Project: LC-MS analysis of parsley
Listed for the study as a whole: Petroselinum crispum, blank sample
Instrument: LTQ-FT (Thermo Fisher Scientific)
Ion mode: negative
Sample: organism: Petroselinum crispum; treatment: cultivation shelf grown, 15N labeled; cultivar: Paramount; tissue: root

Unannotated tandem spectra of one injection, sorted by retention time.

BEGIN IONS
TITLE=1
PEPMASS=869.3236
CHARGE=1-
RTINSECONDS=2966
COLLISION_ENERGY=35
851.3369 161
850.2130 41
821.4636 165
820.8568 52
806.2306 28
805.1801 150
727.3417 90
707.2721 311
689.2832 75
673.3875 59
653.2493 27
557.8626 24
557.2109 893
543.1915 25
539.3138 344
521.3006 124
509.3412 812
507.2532 142
415.3209 187
361.2948 241
347.2126 35
311.1475 999
END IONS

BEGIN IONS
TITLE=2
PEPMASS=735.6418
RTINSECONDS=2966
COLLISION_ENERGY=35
647.1994 999
END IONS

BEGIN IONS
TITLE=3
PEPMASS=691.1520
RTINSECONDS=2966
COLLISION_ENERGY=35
673.3956 77
671.5523 31
657.6422 29
647.2405 44
629.4128 38
605.5534 25
601.3812 25
564.2242 41
563.2004 999
545.3069 797
514.4315 34
493.2156 42
480.3931 27
421.1842 32
406.2402 20
377.3435 33
373.2372 36
284.1610 22
269.1137 197
END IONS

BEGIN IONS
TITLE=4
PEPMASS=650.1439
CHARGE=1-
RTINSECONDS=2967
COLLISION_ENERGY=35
632.5648 21
608.3474 464
607.3118 323
606.5140 54
590.2906 999
589.2868 539
588.4322 179
587.5081 67
474.3998 21
473.4998 22
END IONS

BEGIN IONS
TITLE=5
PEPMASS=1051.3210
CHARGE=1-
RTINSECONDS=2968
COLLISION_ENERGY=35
1033.3669 444
1032.2599 46
1015.3792 124
997.1562 45
988.6339 51
978.8086 63
921.1881 60
889.3696 64
885.5156 48
877.5271 54
875.3362 999
874.2535 127
859.4290 47
756.6406 50
745.2876 37
741.1935 330
740.0883 105
663.7572 40
657.2796 38
639.1230 46
598.8206 35
505.3448 49
END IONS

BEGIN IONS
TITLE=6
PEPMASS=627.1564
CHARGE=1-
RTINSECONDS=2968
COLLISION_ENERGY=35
609.3892 77
583.2862 44
457.3028 53
439.2660 22
417.2726 999
399.2476 125
END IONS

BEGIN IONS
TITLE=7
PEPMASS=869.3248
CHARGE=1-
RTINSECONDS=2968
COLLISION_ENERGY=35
851.4952 132
850.5576 40
825.4061 28
824.4670 31
821.2974 199
805.0615 88
727.3510 81
707.3832 190
701.4104 38
689.4133 82
673.3742 69
659.2706 37
557.3818 823
556.7783 104
539.2484 296
521.3008 142
509.3080 730
507.4216 71
415.2972 172
361.3257 223
347.2167 66
311.0668 999
END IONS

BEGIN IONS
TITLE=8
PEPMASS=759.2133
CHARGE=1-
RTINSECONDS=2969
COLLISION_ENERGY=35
741.2228 460
729.2498 111
715.2295 808
697.3085 97
685.4415 29
673.2718 297
563.2435 305
545.3336 999
269.0721 60
END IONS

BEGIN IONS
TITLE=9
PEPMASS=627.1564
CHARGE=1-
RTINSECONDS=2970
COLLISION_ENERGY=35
609.1279 96
583.0776 34
457.3623 75
417.2030 999
399.2714 118
END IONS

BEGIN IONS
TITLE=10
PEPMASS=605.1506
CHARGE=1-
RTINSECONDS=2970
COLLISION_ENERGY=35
563.2704 999
545.2256 997
473.2952 388
455.3141 24
443.2647 45
311.0880 51
269.0540 995
END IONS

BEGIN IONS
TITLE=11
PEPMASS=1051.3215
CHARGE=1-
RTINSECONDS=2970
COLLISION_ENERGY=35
1036.2091 107
1033.3696 564
1032.4950 154
1015.2958 404
1014.5492 98
921.2819 131
920.2965 90
903.3317 62
885.3210 80
875.3790 999
874.5756 277
857.3276 76
851.5114 106
833.8801 72
775.4164 98
745.3556 104
741.2937 350
723.1474 150
715.4487 79
639.1605 78
599.0549 92
548.3164 98
END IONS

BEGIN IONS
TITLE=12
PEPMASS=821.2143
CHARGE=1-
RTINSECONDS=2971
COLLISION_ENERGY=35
777.2459 999
END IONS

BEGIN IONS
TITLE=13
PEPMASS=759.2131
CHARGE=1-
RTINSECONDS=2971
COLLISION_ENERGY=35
741.2307 426
729.1974 84
715.2346 906
697.2831 96
685.2292 28
673.2289 436
563.3334 316
545.2448 999
489.1547 35
269.1574 69
END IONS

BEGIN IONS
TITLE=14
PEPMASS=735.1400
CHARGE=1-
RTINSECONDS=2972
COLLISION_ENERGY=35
690.8038 28
647.2028 999
END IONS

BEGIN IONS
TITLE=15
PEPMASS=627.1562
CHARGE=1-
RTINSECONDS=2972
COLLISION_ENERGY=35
609.3028 152
583.2952 484
563.3983 54
545.3867 31
515.2321 30
457.3209 81
439.2683 28
417.2057 999
399.2302 77
END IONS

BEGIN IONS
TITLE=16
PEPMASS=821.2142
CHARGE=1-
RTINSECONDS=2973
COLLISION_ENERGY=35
777.2510 999
END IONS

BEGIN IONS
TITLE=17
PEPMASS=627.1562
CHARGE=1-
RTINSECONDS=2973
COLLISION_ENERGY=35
610.3088 56
609.2540 120
584.2472 79
583.2851 464
564.4181 21
457.2017 46
439.1966 21
418.1386 127
417.1740 999
399.2095 104
311.1432 29
END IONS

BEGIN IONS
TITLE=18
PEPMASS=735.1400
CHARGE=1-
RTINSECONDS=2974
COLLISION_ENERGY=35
647.2148 999
END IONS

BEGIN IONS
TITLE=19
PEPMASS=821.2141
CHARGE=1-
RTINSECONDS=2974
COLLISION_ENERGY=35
777.2691 999
END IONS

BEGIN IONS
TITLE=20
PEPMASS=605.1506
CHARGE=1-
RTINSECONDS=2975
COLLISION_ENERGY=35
563.2390 773
545.2090 676
473.2756 288
455.2578 22
443.1777 57
311.0840 34
269.0945 999
END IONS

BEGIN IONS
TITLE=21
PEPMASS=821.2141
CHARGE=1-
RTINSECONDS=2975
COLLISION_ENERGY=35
778.3376 64
777.2729 999
END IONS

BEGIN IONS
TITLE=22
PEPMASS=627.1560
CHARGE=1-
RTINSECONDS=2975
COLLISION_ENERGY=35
610.3442 45
609.3499 127
608.6768 36
584.2687 572
583.3156 446
564.3687 23
563.3124 29
535.4616 29
457.3290 49
439.1837 57
418.2546 150
417.2356 999
399.2443 94
END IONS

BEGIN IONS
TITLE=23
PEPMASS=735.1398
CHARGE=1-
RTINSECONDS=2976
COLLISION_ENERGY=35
647.2186 999
END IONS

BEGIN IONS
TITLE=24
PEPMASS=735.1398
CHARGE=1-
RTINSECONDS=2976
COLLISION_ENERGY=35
717.3260 28
691.8846 35
648.2520 999
647.2842 145
588.0472 24
564.3973 24
563.0887 33
END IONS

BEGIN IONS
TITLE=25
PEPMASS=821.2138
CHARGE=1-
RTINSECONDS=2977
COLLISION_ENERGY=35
778.3116 143
777.3218 999
END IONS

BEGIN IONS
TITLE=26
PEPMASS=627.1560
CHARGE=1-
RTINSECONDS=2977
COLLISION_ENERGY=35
610.2322 31
609.2494 108
584.3391 227
583.2202 556
554.2460 29
516.2124 39
457.0991 25
439.3792 23
418.2327 211
417.1821 999
399.2383 157
311.0648 21
END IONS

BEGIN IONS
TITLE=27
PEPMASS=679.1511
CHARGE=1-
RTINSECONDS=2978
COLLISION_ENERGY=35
664.4733 111
661.4953 204
660.2802 34
647.3505 999
644.3753 77
643.6025 105
635.2610 897
634.3405 93
631.3229 78
624.4555 147
617.3131 48
605.6074 152
603.3369 544
602.2855 39
579.2252 57
511.2573 41
493.1111 41
465.3610 43
455.1463 31
399.2407 35
348.8386 44
323.2526 37
END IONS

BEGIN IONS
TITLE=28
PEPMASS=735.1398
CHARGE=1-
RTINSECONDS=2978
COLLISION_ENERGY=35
717.4224 53
691.6050 51
648.2234 999
647.4452 167
606.3627 21
564.2646 25
563.3181 29
269.1229 28
END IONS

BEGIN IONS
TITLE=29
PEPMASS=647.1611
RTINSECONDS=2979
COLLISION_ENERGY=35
605.2576 944
587.2795 999
545.2322 47
END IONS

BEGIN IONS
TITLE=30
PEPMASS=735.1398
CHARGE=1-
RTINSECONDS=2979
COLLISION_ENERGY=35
719.2796 121
707.2507 36
701.4318 28
693.3856 61
688.6827 31
649.2514 999
648.6322 140
647.1915 120
589.3568 22
585.4686 22
561.4948 41
283.1472 24
END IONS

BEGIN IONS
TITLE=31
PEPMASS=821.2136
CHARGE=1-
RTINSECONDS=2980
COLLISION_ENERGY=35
778.2158 73
777.3016 999
END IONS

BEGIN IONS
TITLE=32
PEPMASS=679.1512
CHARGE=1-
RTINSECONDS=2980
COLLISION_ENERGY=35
664.5784 67
661.5134 292
660.3734 285
649.5107 175
647.1054 999
643.4842 754
635.3492 693
634.2198 265
633.1209 161
631.3225 243
619.3615 141
618.0064 91
605.3876 279
603.2802 116
592.9653 97
587.5004 61
586.5020 61
541.3619 121
484.0582 120
433.1885 66
399.2428 147
395.3725 105
END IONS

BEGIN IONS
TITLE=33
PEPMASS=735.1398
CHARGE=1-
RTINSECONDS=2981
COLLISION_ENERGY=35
718.2833 22
717.2982 20
692.3054 56
648.3558 999
647.7426 434
616.3203 22
607.0305 20
END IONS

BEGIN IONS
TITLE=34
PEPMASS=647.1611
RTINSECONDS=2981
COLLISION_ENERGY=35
605.2413 999
587.2729 956
545.3324 30
END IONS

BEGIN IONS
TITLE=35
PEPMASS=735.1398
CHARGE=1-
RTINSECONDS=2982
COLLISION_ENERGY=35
728.0014 28
719.1285 123
693.0058 105
691.0740 23
649.2411 999
648.2199 71
647.2327 72
607.5402 26
603.2972 20
585.3400 43
564.3243 20
563.0473 22
561.4760 27
559.3427 22
543.4108 28
END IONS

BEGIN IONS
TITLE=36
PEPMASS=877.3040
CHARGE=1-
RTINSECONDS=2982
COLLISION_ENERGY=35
859.2914 670
858.3463 293
841.4231 51
833.3699 98
747.4294 637
746.5486 289
729.4080 53
617.2752 73
601.4238 541
600.6268 208
583.2969 63
568.0549 82
567.2928 951
566.4790 241
565.2200 59
549.2132 53
437.1370 69
309.1247 999
308.1761 160
291.1884 101
275.1177 404
257.0508 157
END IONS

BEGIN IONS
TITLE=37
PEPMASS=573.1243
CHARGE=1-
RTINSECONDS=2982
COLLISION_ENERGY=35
555.3929 41
554.1966 45
529.3399 40
495.2791 34
443.2045 34
397.2271 31
396.2470 43
387.1920 999
373.1659 32
369.2214 53
357.2256 58
263.1378 39
233.2223 27
203.0222 23
193.2262 55
184.9685 557
END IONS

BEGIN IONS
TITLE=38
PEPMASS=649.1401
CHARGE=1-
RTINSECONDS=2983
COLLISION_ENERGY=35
631.4836 54
630.2734 33
620.3105 37
607.3163 994
606.2287 908
605.2403 413
603.4505 25
589.2869 999
588.3144 776
587.4788 174
565.4081 29
516.9790 51
473.4238 58
448.4972 20
339.3717 21
END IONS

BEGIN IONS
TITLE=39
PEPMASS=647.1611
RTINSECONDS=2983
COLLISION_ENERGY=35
605.2652 999
587.2863 837
END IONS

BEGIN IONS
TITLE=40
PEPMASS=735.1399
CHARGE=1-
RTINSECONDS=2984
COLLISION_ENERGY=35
719.4988 156
718.6575 38
707.2182 26
701.2851 20
693.3054 100
692.4564 22
691.6550 28
689.2375 28
677.3924 25
650.7429 33
649.1009 999
647.5123 123
607.2415 25
589.4106 62
575.1190 20
564.7725 20
561.3641 83
559.3661 42
417.3969 37
314.8735 24
310.2773 22
309.2322 26
END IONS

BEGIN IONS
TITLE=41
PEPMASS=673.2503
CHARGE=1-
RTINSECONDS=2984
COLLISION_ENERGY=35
361.2724 143
347.2804 76
311.1592 999
END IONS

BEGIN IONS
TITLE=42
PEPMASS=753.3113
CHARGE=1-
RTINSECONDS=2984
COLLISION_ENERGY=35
736.3198 999
735.2860 767
718.2997 323
717.3875 215
706.3074 698
705.2894 558
700.4764 62
688.3679 324
687.3589 175
658.4387 87
657.3982 49
612.3732 154
611.3342 129
564.5175 34
563.4352 44
558.3309 93
557.3116 143
540.2656 83
539.2887 69
510.3738 88
509.4371 90
361.3449 42
END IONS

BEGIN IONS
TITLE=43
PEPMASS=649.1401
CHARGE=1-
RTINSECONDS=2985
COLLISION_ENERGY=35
631.2943 46
607.2886 999
606.3519 731
605.4788 261
604.5566 49
603.3464 23
589.3370 817
588.4109 846
587.4788 118
586.5519 22
564.3488 28
529.1986 29
517.3487 35
473.4011 115
END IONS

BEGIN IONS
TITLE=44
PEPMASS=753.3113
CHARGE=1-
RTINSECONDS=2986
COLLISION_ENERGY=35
735.2755 999
717.3848 302
705.2907 727
699.2908 40
687.3539 285
669.3415 22
657.4599 86
611.3300 175
593.3743 53
563.3554 55
557.2811 142
539.2893 110
521.2431 22
509.3763 125
415.2883 36
361.2861 41
END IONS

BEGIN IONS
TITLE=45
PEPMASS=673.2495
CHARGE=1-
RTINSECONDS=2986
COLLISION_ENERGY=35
361.2890 144
347.2622 103
311.1177 999
296.2269 22
END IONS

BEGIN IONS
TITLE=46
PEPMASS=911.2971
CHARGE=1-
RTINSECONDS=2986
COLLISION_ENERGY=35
888.8286 634
867.5632 999
863.4335 893
849.1280 456
839.4085 555
791.4067 682
781.6094 442
777.4200 412
721.1436 389
715.3361 499
695.3770 930
641.4440 357
638.9742 562
632.5578 392
583.6111 337
563.5263 865
545.2009 450
525.2145 513
507.3524 674
373.2925 341
311.2128 363
309.1093 956
END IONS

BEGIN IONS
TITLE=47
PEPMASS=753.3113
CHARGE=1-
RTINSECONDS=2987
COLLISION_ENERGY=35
736.2863 999
735.2867 807
718.3026 400
717.2932 248
706.4053 856
705.3246 559
688.4376 309
687.3689 175
658.3831 88
657.3600 50
612.3113 104
611.3024 158
594.2984 41
593.2986 47
564.4352 42
563.2672 45
558.3591 107
557.3275 184
540.2712 77
539.3606 75
510.4341 97
509.3860 115
END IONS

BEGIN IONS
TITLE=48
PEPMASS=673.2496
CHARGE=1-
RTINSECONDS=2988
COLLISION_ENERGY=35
361.2858 152
347.2877 107
311.1042 999
END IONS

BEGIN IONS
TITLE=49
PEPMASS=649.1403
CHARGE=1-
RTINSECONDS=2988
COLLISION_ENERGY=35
631.3117 29
630.4601 36
620.3600 51
607.2656 999
606.3065 907
605.2459 195
589.3182 583
588.4384 776
587.7485 316
473.5059 61
270.0785 24
END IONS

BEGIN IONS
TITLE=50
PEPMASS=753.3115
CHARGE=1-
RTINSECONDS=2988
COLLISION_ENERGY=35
735.2678 999
717.3685 309
705.3900 675
704.7587 73
699.6208 25
687.3154 346
657.4067 68
611.3237 143
593.3510 35
563.4047 58
557.2609 142
539.2899 103
521.3555 25
509.3614 135
415.4189 41
361.3139 36
END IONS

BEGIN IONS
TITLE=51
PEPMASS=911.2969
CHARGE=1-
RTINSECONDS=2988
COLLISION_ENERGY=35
893.2092 999
891.2256 236
881.4904 476
875.1236 267
867.6439 188
867.0247 343
790.6488 230
777.2266 357
751.4719 323
715.3654 418
685.6729 249
635.4772 222
628.1297 242
601.2789 327
599.3864 423
597.5170 206
567.3049 258
519.3813 172
501.2974 202
387.1909 268
285.2406 250
275.2191 246
END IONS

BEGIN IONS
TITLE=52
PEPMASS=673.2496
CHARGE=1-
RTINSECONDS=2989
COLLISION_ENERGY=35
362.3262 45
361.3149 122
348.2510 25
347.2771 84
312.1326 220
311.1336 999
296.0937 21
END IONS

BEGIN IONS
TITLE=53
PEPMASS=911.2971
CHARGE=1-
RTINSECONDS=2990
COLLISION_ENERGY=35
893.4948 457
881.5995 182
880.5275 365
867.6216 999
866.9363 799
863.8000 455
862.7435 274
849.8021 285
839.8237 235
827.3635 241
819.1851 266
815.3464 243
781.4261 266
747.6305 184
729.4601 274
715.4371 692
625.4850 489
605.4080 231
601.6479 396
597.6229 185
595.0724 218
545.3793 546
END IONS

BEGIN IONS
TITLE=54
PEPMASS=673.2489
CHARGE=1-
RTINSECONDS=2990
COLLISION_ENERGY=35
362.3370 53
361.2794 121
348.3231 47
347.2059 87
312.1069 300
311.0857 999
296.2221 24
END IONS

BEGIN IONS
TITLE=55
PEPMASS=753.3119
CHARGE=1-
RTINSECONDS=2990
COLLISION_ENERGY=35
735.3405 999
717.4195 297
705.3646 800
699.3173 57
687.4499 356
657.5035 80
611.2514 197
593.3323 45
563.3818 62
557.2604 118
539.3251 110
521.2885 25
509.4172 150
415.3794 31
361.2996 32
END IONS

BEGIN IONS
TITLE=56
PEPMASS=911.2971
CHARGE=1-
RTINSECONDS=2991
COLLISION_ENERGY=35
890.5564 693
889.9244 430
882.3133 287
868.4235 999
867.0175 349
865.0574 170
854.2764 233
850.6923 218
828.6447 188
826.2278 268
824.0917 427
778.4525 334
766.0259 275
750.4566 201
736.4073 335
707.5764 220
662.1497 154
657.4518 346
647.2164 210
564.3170 191
563.4238 636
533.3914 434
END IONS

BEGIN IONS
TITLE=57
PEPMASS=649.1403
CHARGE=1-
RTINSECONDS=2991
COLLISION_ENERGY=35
631.7380 175
630.9876 56
608.2735 999
607.2601 340
606.4500 181
605.5481 137
590.3141 493
589.3429 325
561.2807 45
520.2318 25
518.6220 45
517.2540 56
501.9169 42
499.5071 23
495.0168 24
474.3725 199
473.4616 410
447.1924 25
425.8854 82
404.2211 22
241.1190 30
200.7902 36
END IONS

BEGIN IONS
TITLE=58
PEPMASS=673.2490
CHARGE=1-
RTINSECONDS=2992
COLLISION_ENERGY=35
362.2679 60
361.1912 106
348.3422 33
347.2722 106
312.1128 342
311.1124 999
296.1790 24
END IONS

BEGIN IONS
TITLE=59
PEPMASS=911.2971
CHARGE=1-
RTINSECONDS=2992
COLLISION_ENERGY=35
894.5776 649
893.3694 296
881.5245 246
876.0616 999
868.3323 361
867.4618 713
866.2545 458
860.0249 512
851.2008 345
813.9745 358
747.0705 356
734.3174 294
688.2977 184
636.4181 235
631.5386 174
597.6539 166
552.5388 451
546.2021 559
521.1343 179
406.9975 178
322.1612 267
275.2626 309
END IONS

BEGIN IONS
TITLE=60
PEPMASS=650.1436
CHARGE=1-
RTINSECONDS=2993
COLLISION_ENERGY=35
632.4984 92
631.3020 190
613.3878 94
608.2621 999
607.5821 409
606.1548 340
605.1006 171
594.1474 95
590.3525 917
589.4073 675
588.4158 70
587.4017 156
559.9355 86
531.4423 77
517.6172 200
487.3753 77
474.4692 291
473.4456 857
455.4252 109
441.2817 80
269.9033 70
241.1516 75
END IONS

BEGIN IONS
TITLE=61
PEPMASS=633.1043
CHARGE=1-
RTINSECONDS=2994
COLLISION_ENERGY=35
513.1833 73
470.9969 671
453.1348 70
427.1810 999
END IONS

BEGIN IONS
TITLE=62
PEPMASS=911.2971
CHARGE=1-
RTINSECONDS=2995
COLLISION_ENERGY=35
894.4431 952
892.1732 344
889.9097 683
868.1876 944
867.2687 431
864.4114 309
848.7202 394
824.4230 440
816.1616 431
779.3545 464
759.3093 469
749.2877 311
694.9976 839
652.9973 286
647.2357 483
621.9634 592
564.5122 999
563.5234 399
539.6290 445
513.3558 504
311.2898 353
272.0977 369
END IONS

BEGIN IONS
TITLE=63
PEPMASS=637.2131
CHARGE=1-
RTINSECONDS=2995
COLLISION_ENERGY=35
593.2874 999
457.2214 721
439.2869 428
END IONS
